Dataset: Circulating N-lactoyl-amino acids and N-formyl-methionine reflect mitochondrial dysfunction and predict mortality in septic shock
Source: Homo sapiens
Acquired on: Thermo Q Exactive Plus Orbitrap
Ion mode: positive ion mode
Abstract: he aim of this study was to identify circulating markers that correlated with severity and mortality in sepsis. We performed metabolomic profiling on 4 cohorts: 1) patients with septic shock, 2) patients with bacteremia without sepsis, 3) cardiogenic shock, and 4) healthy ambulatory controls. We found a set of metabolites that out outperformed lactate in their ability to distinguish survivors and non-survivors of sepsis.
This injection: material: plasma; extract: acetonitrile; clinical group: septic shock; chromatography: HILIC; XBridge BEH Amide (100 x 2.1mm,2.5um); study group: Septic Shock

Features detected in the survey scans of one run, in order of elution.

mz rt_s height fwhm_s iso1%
398.253 273 1.5e5 10 -
461.268 273 1.3e5 5 -
295.132 273 1.2e5 5 -
102.037 273 1.1e5 6 -
220.151 273 9.8e4 5 -
284.020 273 9.5e4 6 -
159.065 273 9.3e4 6 -
72.044 273 7.5e4 7 -
235.071 273 6.9e4 7 -
200.128 274 6.7e5 8 -
302.196 274 6.1e5 5 -
508.138 274 3.4e5 6 -
151.058 274 2.2e5 6 -
165.014 274 2.2e5 4 -
243.139 274 1.6e5 5 -
151.055 274 1.5e5 5 -
433.071 274 1.1e5 5 -
262.038 275 1.0e6 8 -
519.088 275 6.9e5 8 -
390.009 275 5.1e5 7 -
195.113 275 3.5e5 6 -
433.999 275 2.3e5 7 -
199.001 275 2.1e5 53 -
627.168 275 1.7e5 12 -
396.043 277 1.3e6 6 -
418.024 277 9.9e5 9 -
743.176 277 6.7e5 7 89
898.149 277 5.4e5 4 -
503.615 277 3.9e5 11 -
125.004 277 3.4e5 7 -
258.024 277 3.2e5 8 -
324.058 277 2.7e5 6 -
167.027 277 2.7e5 5 -
335.217 277 2.1e5 5 -
424.079 277 1.8e5 6 -
120.281 277 1.4e5 5 -
361.233 278 6.9e5 5 -
961.257 278 6.8e5 5 59
732.185 278 4.4e5 6 83
224.115 278 4.0e5 5 -
983.238 278 3.6e5 5 67
143.163 278 3.4e5 8 -
126.012 278 3.2e5 6 -
156.023 278 2.6e5 6 -
876.167 278 2.4e5 5 -
184.528 278 2.3e5 6 -
243.066 278 1.8e5 7 -
700.633 278 1.6e5 5 -
117.389 278 1.5e5 8 -
246.133 278 1.3e5 7 -
118.790 278 1.2e5 11 -
85.088 278 1.2e5 6 -
281.198 279 5.4e5 6 -
294.214 279 5.3e5 7 -
262.178 279 5.0e5 6 -
260.149 279 5.0e5 6 -
325.152 279 4.8e5 5 -
299.137 279 4.2e5 5 -
275.196 279 3.7e5 5 -
744.676 279 2.1e5 7 -
248.199 279 2.1e5 7 -
273.121 279 1.8e5 5 -
935.318 279 1.7e5 8 58
511.101 279 1.3e5 8 -
82.065 279 1.2e5 9 -
128.107 279 1.0e5 27 -
116.107 279 9.5e4 18 -
182.058 280 1.0e6 7 -
156.042 280 5.8e5 7 -
343.223 280 4.6e5 6 -
328.139 280 4.4e5 7 -
334.159 280 2.1e5 6 -
562.322 280 1.4e5 5 -
71.073 280 1.3e5 6 -
504.614 280 1.1e5 11 -
502.191 280 9.7e4 8 -
118.092 281 1.3e6 7 -
144.093 281 9.7e5 9 -
144.113 281 6.6e5 9 -
118.079 281 3.6e5 9 -
440.006 281 3.4e5 12 -
118.044 281 3.1e5 7 -
129.102 281 2.4e5 4 -
118.094 281 2.4e5 7 -
561.073 281 2.4e5 11 -
212.092 281 1.9e5 7 -
118.103 281 1.8e5 7 -
144.159 282 9.3e5 11 -
144.083 282 8.2e5 8 -
144.121 282 6.4e5 9 -
156.077 282 6.2e5 14 -
136.075 282 4.9e5 6 -
144.088 282 4.8e5 11 -
605.624 282 4.1e5 5 52
118.073 282 3.2e5 9 -
143.165 282 1.5e5 12 -
350.121 282 1.3e5 9 -
506.112 282 8.7e4 8 -
708.135 284 4.7e5 5 38
144.086 284 2.8e5 12 -
118.072 284 2.0e5 12 -
913.154 284 1.2e5 6 -
196.985 284 8.8e4 7 -
119.049 285 1.0e6 4 -
104.111 285 8.0e5 6 -
104.113 285 3.1e5 6 -
258.109 285 2.1e5 5 -
836.909 285 1.9e5 5 -
98.096 286 1.5e6 6 8
179.005 286 1.1e6 6 -
95.049 286 9.4e5 5 -
105.113 286 4.1e5 6 -
226.045 286 3.9e5 7 -
277.212 286 2.9e5 5 -
201.160 286 2.7e5 8 -
293.056 286 1.6e5 7 -
686.153 286 1.3e5 5 -
539.187 286 1.2e5 5 -
375.139 286 1.2e5 6 -
109.065 286 1.1e5 5 -
134.118 287 8.7e5 8 -
286.128 287 8.4e5 6 -
228.010 287 5.3e5 7 -
118.065 287 5.2e5 7 -
427.024 287 4.5e5 7 -
121.065 287 4.0e5 6 -
433.031 287 3.5e5 7 -
183.078 287 3.1e5 7 -
799.109 287 2.7e5 6 -
380.095 287 2.7e5 6 -
120.052 287 2.2e5 6 -
958.934 287 2.2e5 6 -
137.060 287 2.0e5 6 -
107.049 287 2.0e5 7 -
243.984 287 1.5e5 6 -
150.055 287 1.4e5 11 -
206.028 287 1.3e5 6 -
370.051 287 1.3e5 7 -
134.060 287 1.2e5 8 -
347.095 287 1.1e5 7 -
306.030 287 1.0e5 6 -
449.005 287 1.0e5 6 -
94.065 287 1.0e5 11 -
576.301 287 9.1e4 6 -
305.157 287 9.1e4 8 -
77.038 287 8.9e4 5 -
172.083 287 8.2e4 7 -
104.689 287 7.4e4 5 -
241.079 288 1.2e6 6 -
348.069 288 1.1e6 7 26
204.063 288 9.8e5 6 -
182.073 288 7.6e5 6 -
435.252 288 6.8e5 8 25
182.090 288 5.4e5 6 -
246.095 288 4.2e5 6 -
197.103 288 4.2e5 6 -
307.026 288 4.0e5 7 -
507.161 288 2.3e5 7 -
132.044 288 2.0e5 9 -
337.176 288 1.8e5 8 -
643.333 288 1.6e5 11 -
408.074 288 1.6e5 5 -
182.068 288 1.4e5 7 -
221.076 288 1.3e5 8 -
103.054 288 1.2e5 8 -
139.052 288 1.2e5 8 -
201.044 288 1.2e5 15 -
164.071 288 1.1e5 7 -
501.199 288 9.7e4 9 -
495.075 288 9.4e4 7 -
364.043 288 8.8e4 5 -
110.071 288 8.5e4 20 -
256.300 288 8.1e4 14 -
268.090 288 7.8e4 5 -
391.101 290 1.1e6 7 -
196.023 290 7.4e5 15 -
196.108 290 4.7e5 6 -
219.098 290 4.3e5 6 -
242.113 290 3.7e5 5 -
372.066 290 3.6e5 5 -
276.181 290 3.2e5 6 -
277.089 290 3.1e5 8 -
160.037 290 2.9e5 5 -
390.105 290 2.8e5 6 -
407.075 290 2.7e5 8 -
189.123 290 1.5e5 6 -
765.333 290 1.2e5 7 -
320.197 290 1.1e5 11 -
244.079 291 6.4e5 14 -
213.084 291 3.3e5 5 -
134.081 291 2.6e5 5 -
175.071 291 2.5e5 6 -
110.060 291 2.0e5 8 -
187.108 291 8.7e4 15 -
337.109 291 8.6e4 9 -
175.004 291 8.6e4 6 -
98.071 291 8.5e4 11 -
406.079 291 8.2e4 5 -
386.254 291 7.4e4 5 -
152.071 292 1.4e6 7 10
122.081 292 9.0e5 11 7
129.066 292 8.5e5 6 -
169.058 292 6.8e5 6 -
147.076 292 6.3e5 6 -
74.024 292 6.0e5 6 -
328.103 292 5.7e5 7 -
374.253 292 5.5e5 6 27
386.155 292 5.0e5 6 -
475.192 292 4.8e5 5 -
136.043 292 3.8e5 8 -
201.984 292 3.8e5 8 -
118.094 292 3.8e5 6 -
191.103 292 3.2e5 6 -
118.128 292 3.1e5 6 -
307.095 292 2.8e5 7 -
453.226 292 2.8e5 5 -
188.103 292 2.3e5 6 -
162.050 292 2.2e5 7 -
159.113 292 2.0e5 11 -
144.982 292 8.5e4 9 -
205.057 292 8.5e4 5 -
92.037 292 6.7e4 13 -
163.060 292 6.5e4 8 -
155.081 293 1.3e6 5 -
118.082 293 1.2e6 7 -
118.083 293 1.0e6 6 -
119.084 293 7.6e5 7 -
390.248 293 5.3e5 5 -
80.049 293 5.3e5 127 -
156.077 293 4.2e5 6 -
118.043 293 4.0e5 6 -
485.162 293 3.3e5 6 25
115.061 293 2.5e5 7 -
190.107 293 2.5e5 6 -
161.094 293 2.4e5 6 -
118.131 293 2.3e5 5 -
315.105 293 2.3e5 6 -
453.117 293 2.1e5 5 -
245.150 293 1.7e5 11 -
118.101 293 1.6e5 5 -
222.097 293 1.4e5 8 -
273.169 293 1.4e5 5 -
73.078 293 1.4e5 7 -
477.213 293 1.3e5 8 -
894.939 293 1.3e5 6 -
186.076 293 1.2e5 9 -
211.144 293 1.2e5 6 -
172.097 293 1.2e5 5 -
223.129 293 1.1e5 5 -
337.142 293 1.1e5 7 -
260.053 293 1.0e5 9 -
215.139 293 1.0e5 8 -
194.102 293 8.1e4 8 -
154.086 293 7.5e4 6 -
170.092 293 7.5e4 8 -
145.134 294 1.4e6 6 -
523.048 294 1.3e6 7 14
773.077 294 1.1e6 5 25
137.027 294 8.8e5 5 -
108.011 294 7.8e5 6 -
493.130 294 7.8e5 5 -
158.081 294 6.3e5 5 -
167.049 294 6.0e5 6 -
130.050 294 5.9e5 5 -
618.145 294 4.3e5 5 -
127.021 294 4.2e5 6 -
295.151 294 4.0e5 8 -
143.049 294 3.8e5 6 -
120.102 294 3.4e5 5 -
648.062 294 3.3e5 5 -
104.082 294 3.1e5 6 -
98.035 294 3.0e5 11 -
315.127 294 3.0e5 7 -
159.009 294 2.7e5 8 -
585.555 294 2.5e5 5 -
196.072 294 2.5e5 5 -
169.061 294 2.4e5 12 -
376.051 294 2.3e5 5 -
127.019 294 2.3e5 6 -
479.278 294 2.1e5 5 -
188.128 294 1.9e5 5 -
176.092 294 1.6e5 7 -
400.028 294 1.5e5 5 -
260.160 294 1.1e5 9 -
533.111 294 9.0e4 5 -
135.080 294 6.6e4 11 -
123.055 294 6.5e4 11 -
251.036 295 1.5e6 6 -
85.028 295 1.4e6 5 -
240.109 295 1.1e6 6 -
398.033 295 1.1e6 7 -
372.238 295 5.0e5 6 -
273.018 295 4.0e5 9 -
795.058 295 3.5e5 6 25
501.066 295 2.8e5 5 -
143.118 295 2.3e5 6 -
163.978 295 2.1e5 8 -
198.074 295 2.0e5 4 -
283.082 295 1.5e5 5 -
96.068 295 1.4e5 6 -
90.091 295 1.2e5 28 -
316.136 297 9.7e5 10 15
294.154 297 8.6e5 7 -
180.102 297 6.5e5 8 -
420.015 297 5.5e5 9 -
125.071 297 5.2e5 7 -
300.175 297 4.0e5 6 -
322.157 297 3.5e5 10 -
202.144 297 3.3e5 5 -
545.029 297 3.2e5 8 -
172.073 297 2.7e5 7 -
817.040 297 1.8e5 6 -
567.012 297 1.8e5 5 -
381.105 297 1.8e5 9 -
105.074 298 9.5e5 7 14
202.541 298 4.8e5 7 -
347.217 298 4.8e5 6 -
205.724 298 4.7e5 7 -
242.079 298 4.6e5 5 -
441.997 298 3.1e5 11 -
463.979 298 2.4e5 7 -
350.049 298 2.0e5 8 -
475.064 298 2.0e5 4 -
321.202 298 1.8e5 6 -
167.031 299 8.6e5 6 -
102.091 299 5.3e5 10 -
100.112 299 3.8e5 8 -
185.960 299 2.6e5 7 -
208.140 299 1.7e5 5 -
265.151 299 1.5e5 6 -
251.136 300 6.1e5 5 -
230.152 300 5.4e5 6 -
316.982 300 3.9e5 6 -
202.544 300 3.6e5 10 -
220.004 300 2.7e5 7 -
410.063 300 2.5e5 5 -
586.358 300 1.8e5 8 -
269.136 301 1.4e6 5 -
246.094 301 6.9e5 6 -
95.060 301 6.1e5 10 -
196.094 301 3.1e5 6 -
188.176 301 2.0e5 22 -
316.100 301 1.8e5 5 -
286.119 301 1.1e5 5 -
174.112 302 1.5e6 14 -
265.105 302 1.3e6 3 -
433.237 302 9.3e5 7 21
233.063 302 8.7e5 5 -
307.065 302 8.1e5 5 -
227.064 302 7.9e5 3 -
84.081 302 7.2e5 9 -
140.068 302 6.6e5 6 -
175.108 302 6.4e5 7 -
277.089 302 5.9e5 5 -
189.087 302 5.2e5 5 -
288.084 302 5.1e5 6 -
162.113 302 4.9e5 5 -
167.074 302 4.5e5 8 -
231.134 302 4.4e5 5 -
208.095 302 3.5e5 3 -
166.083 302 3.1e5 6 -
193.058 302 3.1e5 6 -
295.001 302 2.8e5 8 -
503.114 302 2.8e5 6 -
150.000 302 2.3e5 7 -
227.043 302 2.1e5 3 -
359.135 302 1.9e5 7 -
430.161 302 1.6e5 16 -
172.083 302 1.1e5 6 -
101.071 302 9.4e4 37 -
122.081 304 1.5e6 5 -
136.076 304 1.1e6 5 -
391.101 304 9.1e5 16 -
158.092 304 8.0e5 5 -
203.041 304 5.7e5 8 -
116.755 304 5.2e5 7 -
115.391 304 4.8e5 7 -
292.150 304 3.6e5 3 -
142.086 304 3.0e5 8 -
157.097 304 2.9e5 10 -
203.066 304 2.7e5 13 -
98.060 304 2.3e5 7 -
131.081 304 2.3e5 14 -
591.313 304 2.1e5 13 -
136.037 304 1.7e5 9 -
176.128 304 1.4e5 5 -
329.157 304 1.2e5 14 -
153.041 304 1.1e5 6 -
177.087 305 7.8e5 7 -
145.097 305 5.9e5 6 -
603.278 305 4.2e5 5 -
123.044 305 3.9e5 13 -
178.053 305 3.8e5 5 -
116.756 305 2.7e5 10 -
396.126 305 2.2e5 14 -
124.043 305 2.1e5 7 -
418.131 305 2.0e5 9 -
333.108 305 1.3e5 8 -
285.083 305 1.2e5 6 -
388.133 305 1.1e5 13 -
